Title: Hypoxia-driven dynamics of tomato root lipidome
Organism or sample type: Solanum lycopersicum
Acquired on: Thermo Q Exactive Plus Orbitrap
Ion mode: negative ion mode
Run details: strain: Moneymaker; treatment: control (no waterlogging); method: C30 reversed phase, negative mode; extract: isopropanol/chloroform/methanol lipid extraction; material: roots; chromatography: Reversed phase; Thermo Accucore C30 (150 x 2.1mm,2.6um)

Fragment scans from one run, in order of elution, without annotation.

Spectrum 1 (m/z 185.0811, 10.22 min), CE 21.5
#Product m/z,Abund [%]
63.0421,9
125.0956,16
140.8988,55
141.0907,89
156.8941,100
166.0121,13
185.0808,73

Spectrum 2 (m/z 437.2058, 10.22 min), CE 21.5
#Product m/z,Abund [%]
60.8859,6
68.9941,11
70.9177,39
70.9215,13
86.8946,6
87.9305,7
112.9844,100
373.2289,8

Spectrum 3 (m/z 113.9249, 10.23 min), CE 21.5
#Product m/z,Abund [%]
68.9943,51
69.9976,44
97.9299,10
113.9249,100

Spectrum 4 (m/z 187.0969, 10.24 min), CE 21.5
#Product m/z,Abund [%]
119.0099,2
125.0959,55
126.0993,4
142.8965,5
143.8978,10
158.8920,11
159.8923,14
169.0862,4
187.0969,100

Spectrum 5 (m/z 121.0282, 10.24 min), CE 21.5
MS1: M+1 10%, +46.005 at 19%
#Product m/z,Abund [%]
94.0281,4
95.0115,3
121.0282,100

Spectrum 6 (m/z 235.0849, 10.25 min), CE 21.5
#Product m/z,Abund [%]
68.9790,100
81.1016,3
90.9319,10
106.9269,6
145.0154,18
146.9587,14
173.0114,7
176.0252,5
233.1002,4

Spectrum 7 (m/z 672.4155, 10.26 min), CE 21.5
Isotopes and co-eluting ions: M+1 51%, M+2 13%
#Product m/z,Abund [%]
100.9322,19
115.9194,44
158.9745,100

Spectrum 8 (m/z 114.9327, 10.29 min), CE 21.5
#Product m/z,Abund [%]
68.9943,18
70.0711,12
97.9298,10
99.9244,82
114.9328,100

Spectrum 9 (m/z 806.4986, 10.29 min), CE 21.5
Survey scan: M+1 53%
#Product m/z,Abund [%]
158.9743,5
277.1860,3
277.2173,100
546.2860,3
806.4981,54

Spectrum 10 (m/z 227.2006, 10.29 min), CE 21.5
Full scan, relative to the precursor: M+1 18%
#Product m/z,Abund [%]
70.0379,36
112.9843,45
209.1184,4
227.2013,100

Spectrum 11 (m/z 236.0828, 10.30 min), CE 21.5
#Product m/z,Abund [%]
91.9298,22
103.9185,32
135.9925,14
142.1472,10
174.0086,26
176.0244,85
178.0400,100
190.9288,12
224.8150,9
236.0823,32

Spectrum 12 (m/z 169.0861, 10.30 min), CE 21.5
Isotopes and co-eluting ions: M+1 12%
#Product m/z,Abund [%]
97.0640,10
123.0798,7
125.0596,13
125.0959,100
169.0867,37

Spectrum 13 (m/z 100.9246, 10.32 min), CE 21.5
#Product m/z,Abund [%]
99.9244,31
100.9030,1
100.9246,28
100.9322,100
100.9639,1

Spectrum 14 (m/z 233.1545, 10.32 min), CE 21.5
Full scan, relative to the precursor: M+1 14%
#Product m/z,Abund [%]
66.0707,1
71.9062,1
83.0487,2
113.9368,1
188.9418,1
233.1542,100

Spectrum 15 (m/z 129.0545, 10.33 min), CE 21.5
#Product m/z,Abund [%]
84.9372,35
85.0280,42
99.9245,100
119.8502,17
129.0544,35

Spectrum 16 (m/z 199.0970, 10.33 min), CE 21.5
#Product m/z,Abund [%]
96.9248,20
97.9301,24
99.9245,35
110.9415,26
137.0958,18
152.9144,14
153.0912,21
155.1069,40
156.8936,47
166.8903,21
199.0969,100

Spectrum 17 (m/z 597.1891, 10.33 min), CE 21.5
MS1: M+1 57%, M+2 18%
#Product m/z,Abund [%]
74.8956,9
100.9322,17
112.9838,11
115.9192,39
158.9744,100
331.1861,10
372.2628,9
485.3487,13

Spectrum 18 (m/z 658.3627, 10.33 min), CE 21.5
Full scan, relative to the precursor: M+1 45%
#Product m/z,Abund [%]
56.0609,39
71.0608,99
71.0652,100
71.0683,67
71.0717,47
101.9551,35
115.9196,68
126.8615,48
144.9591,41
167.9097,35
259.1111,45
627.5350,43

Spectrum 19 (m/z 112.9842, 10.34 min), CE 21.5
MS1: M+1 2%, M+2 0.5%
#Product m/z,Abund [%]
68.9943,100
112.9843,9

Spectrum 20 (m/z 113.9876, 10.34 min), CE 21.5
#Product m/z,Abund [%]
68.9169,12
68.9211,44
68.9943,100
69.9976,84
97.9299,40
113.9877,17

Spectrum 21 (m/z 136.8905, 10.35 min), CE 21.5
#Product m/z,Abund [%]
93.0332,19
134.9290,3
136.8906,100

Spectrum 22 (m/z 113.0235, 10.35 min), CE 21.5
#Product m/z,Abund [%]
68.9942,100

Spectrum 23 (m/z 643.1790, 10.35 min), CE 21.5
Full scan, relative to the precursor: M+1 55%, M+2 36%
#Product m/z,Abund [%]
54.9065,4
71.0066,12
71.0108,9
100.9321,13
107.0865,4
113.8855,4
115.9194,45
158.9745,100
346.9527,4
536.9123,5

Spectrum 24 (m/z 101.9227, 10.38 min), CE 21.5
#Product m/z,Abund [%]
99.9244,100
101.9227,59

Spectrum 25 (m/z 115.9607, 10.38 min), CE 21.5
#Product m/z,Abund [%]
69.4677,18
69.4720,11
99.9244,100

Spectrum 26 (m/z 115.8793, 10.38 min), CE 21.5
#Product m/z,Abund [%]
99.9243,100

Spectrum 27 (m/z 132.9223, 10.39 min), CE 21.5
#Product m/z,Abund [%]
100.9322,10
115.9194,100
116.9197,4
132.9222,20

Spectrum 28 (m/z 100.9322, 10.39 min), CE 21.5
#Product m/z,Abund [%]
99.9243,25
100.8973,1
100.9246,25
100.9321,100

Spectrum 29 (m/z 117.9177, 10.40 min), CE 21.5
#Product m/z,Abund [%]
99.9244,100
100.9244,18
101.9226,6
117.9178,49

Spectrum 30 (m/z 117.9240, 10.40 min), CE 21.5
#Product m/z,Abund [%]
70.0386,4
99.9244,54
100.9244,10
101.9226,3
117.9273,100

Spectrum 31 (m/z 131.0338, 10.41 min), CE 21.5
#Product m/z,Abund [%]
85.0644,6
87.0436,21
98.9377,8
99.9245,36
113.9249,100
131.0338,7

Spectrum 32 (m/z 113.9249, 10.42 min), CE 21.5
#Product m/z,Abund [%]
59.0485,1
68.9942,26
69.8873,8
69.9976,23
97.9298,10
113.9249,100

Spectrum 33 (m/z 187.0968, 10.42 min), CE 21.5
#Product m/z,Abund [%]
52.9855,2
59.0125,4
98.0420,2
115.9191,4
125.0959,45
126.0988,4
142.8972,16
143.8982,16
158.8921,23
159.8929,31
187.0969,100

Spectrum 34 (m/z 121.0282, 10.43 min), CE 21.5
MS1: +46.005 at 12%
#Product m/z,Abund [%]
63.0130,2
91.0466,3
105.0569,2
121.0282,100

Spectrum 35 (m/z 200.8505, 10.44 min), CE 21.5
#Product m/z,Abund [%]
99.9243,100

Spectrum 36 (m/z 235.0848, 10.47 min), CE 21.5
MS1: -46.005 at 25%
#Product m/z,Abund [%]
51.9800,20
61.0895,17
71.0588,35
71.0637,58
71.0669,44
83.9867,23
89.9025,19
90.9321,44
93.8951,20
102.9324,30
103.9185,25
106.9264,38
145.0158,100
146.9587,72
155.0907,19
173.0101,30
226.1361,19

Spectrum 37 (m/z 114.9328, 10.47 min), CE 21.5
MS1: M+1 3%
#Product m/z,Abund [%]
68.9942,11
70.8831,4
97.9299,10
99.9244,68
114.9328,100

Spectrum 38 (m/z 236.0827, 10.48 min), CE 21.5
#Product m/z,Abund [%]
52.9870,6
53.0084,7
91.9299,19
103.9187,16
174.0089,17
176.0242,64
178.0401,100
236.0834,15

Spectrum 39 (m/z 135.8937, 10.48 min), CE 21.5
#Product m/z,Abund [%]
70.6938,11
70.6980,10
73.0729,3
135.8935,100

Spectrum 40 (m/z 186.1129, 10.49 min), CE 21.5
#Product m/z,Abund [%]
125.0959,54
142.8971,24
158.0940,4
158.8920,36
169.0856,5
186.1127,100

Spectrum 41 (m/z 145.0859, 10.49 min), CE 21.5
#Product m/z,Abund [%]
99.9245,6
100.9322,69
101.9324,7
115.9194,100
116.9195,9
116.9273,4

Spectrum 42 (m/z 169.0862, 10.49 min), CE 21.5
#Product m/z,Abund [%]
70.0916,14
70.0956,47
71.0486,8
123.0810,7
125.0598,11
125.0960,100
169.0863,33

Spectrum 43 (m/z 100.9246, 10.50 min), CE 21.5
#Product m/z,Abund [%]
99.9244,30
100.8985,1
100.9246,30
100.9322,100

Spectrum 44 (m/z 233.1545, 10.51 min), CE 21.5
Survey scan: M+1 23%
#Product m/z,Abund [%]
139.0538,1
139.0649,1
188.9421,1
233.1543,100

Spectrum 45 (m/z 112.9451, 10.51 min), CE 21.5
#Product m/z,Abund [%]
68.9942,100

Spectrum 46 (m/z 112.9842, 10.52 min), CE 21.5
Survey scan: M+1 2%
#Product m/z,Abund [%]
68.9943,100
112.9843,9

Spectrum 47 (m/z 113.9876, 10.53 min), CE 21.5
#Product m/z,Abund [%]
68.9173,36
68.9216,17
68.9943,100
69.9976,97
97.9299,41
113.9876,18

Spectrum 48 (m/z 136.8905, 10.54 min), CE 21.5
#Product m/z,Abund [%]
68.9447,2
93.0332,17
130.9382,2
136.8906,100

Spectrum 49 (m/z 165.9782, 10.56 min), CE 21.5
#Product m/z,Abund [%]
101.0784,1
105.1084,1
108.0952,1
165.9781,100

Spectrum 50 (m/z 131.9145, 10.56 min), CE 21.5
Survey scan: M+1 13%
#Product m/z,Abund [%]
99.9244,7
100.9321,6
115.9194,100

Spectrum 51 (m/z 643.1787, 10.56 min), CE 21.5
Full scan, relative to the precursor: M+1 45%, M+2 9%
#Product m/z,Abund [%]
73.0775,3
83.0442,3
99.1048,3
100.9321,23
115.9193,50
158.9745,100
249.9287,3
267.2563,4
340.7275,3
410.8840,3
506.7240,4
575.4668,4
593.2938,3
601.6217,3

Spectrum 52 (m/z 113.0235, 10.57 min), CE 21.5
#Product m/z,Abund [%]
68.9943,100

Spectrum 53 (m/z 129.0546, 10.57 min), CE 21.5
#Product m/z,Abund [%]
70.9375,100
84.9372,44
84.9836,48
85.0279,65
99.9244,100
109.0703,21
129.0545,28

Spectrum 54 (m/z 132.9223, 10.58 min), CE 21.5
#Product m/z,Abund [%]
100.9322,9
115.9194,100
116.9195,5
132.9222,20

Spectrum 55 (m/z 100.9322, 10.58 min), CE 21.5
#Product m/z,Abund [%]
99.9244,25
100.9247,22
100.9322,100
100.9663,1

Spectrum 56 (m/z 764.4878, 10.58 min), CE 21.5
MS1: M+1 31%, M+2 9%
#Product m/z,Abund [%]
84.9455,6
277.2173,61
279.2330,89
502.2581,4
764.4877,100

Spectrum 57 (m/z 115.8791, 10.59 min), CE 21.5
#Product m/z,Abund [%]
69.7765,16
99.9243,100

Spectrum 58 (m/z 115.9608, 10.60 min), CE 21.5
#Product m/z,Abund [%]
99.9243,100
115.9597,5

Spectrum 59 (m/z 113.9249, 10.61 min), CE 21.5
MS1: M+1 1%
#Product m/z,Abund [%]
59.0488,1
68.9943,28
69.9976,27
97.9299,14
113.9249,100

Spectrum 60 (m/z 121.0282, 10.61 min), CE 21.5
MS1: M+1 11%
#Product m/z,Abund [%]
70.3771,25
70.4666,3
84.3726,3
97.3114,3
121.0282,100

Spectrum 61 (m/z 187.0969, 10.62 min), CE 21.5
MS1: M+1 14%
#Product m/z,Abund [%]
52.9002,2
59.0123,3
99.9243,4
105.0451,2
113.9254,3
115.9193,3
125.0959,39
126.0989,2
133.9531,2
142.8969,13
143.8977,9
158.8919,13
159.8930,17
166.1400,3
169.0860,2
187.0969,100

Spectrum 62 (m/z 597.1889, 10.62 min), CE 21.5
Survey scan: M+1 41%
#Product m/z,Abund [%]
69.9318,9
69.9360,26
100.9320,20
112.9841,14
115.9195,41
118.8714,3
158.9745,100
225.9193,3

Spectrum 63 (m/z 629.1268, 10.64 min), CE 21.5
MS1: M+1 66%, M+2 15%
#Product m/z,Abund [%]
86.0708,11
100.9322,29
115.9194,100
130.9724,9
144.9222,95
282.7903,11
543.0190,10
